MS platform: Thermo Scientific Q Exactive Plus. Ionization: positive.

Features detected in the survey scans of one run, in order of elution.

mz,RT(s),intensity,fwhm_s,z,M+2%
481.275,273,5.3e5,4,1,-
238.071,274,8.6e5,4,1,-
116.071,275,1.4e6,28,-,-
237.123,276,8.0e5,4,-,-
290.171,277,6.4e5,4,1,-
284.134,278,8.2e5,3,1,-
312.165,278,6.8e5,4,1,-
289.090,278,4.8e5,4,-,-
209.139,278,3.4e6,7,1,-
254.196,278,2.0e6,7,1,-
187.181,279,2.9e6,4,1,-
316.197,279,1.0e6,10,1,-
139.123,280,2.7e6,4,1,-
122.097,280,2.3e6,4,1,-
183.113,280,2.2e6,4,1,-
374.229,280,5.0e5,3,-,-
255.098,281,3.9e6,4,1,-
218.139,281,2.0e6,4,1,-
326.038,281,7.1e5,4,-,-
281.114,281,6.6e5,4,1,-
261.145,283,3.8e6,4,1,-
314.208,283,8.0e5,7,1,-
332.182,283,5.1e5,5,1,18
254.103,284,7.1e5,5,1,-
295.129,285,2.2e6,4,1,-
192.069,285,7.9e5,5,-,-
249.124,287,1.1e6,4,1,-
344.182,287,5.0e5,4,1,-
452.160,289,1.2e6,3,1,-
231.171,289,3.8e6,4,1,-
360.213,290,1.0e6,4,1,-
88.076,291,2.3e6,18,-,-
380.182,291,5.9e5,3,1,-
268.176,292,1.6e6,6,1,-
223.118,292,1.5e6,4,1,-
240.144,292,1.3e6,4,1,-
195.123,292,1.1e6,11,1,-
251.665,293,4.7e5,3,2,-
331.223,294,5.7e5,4,-,-
201.160,295,2.8e6,4,1,-
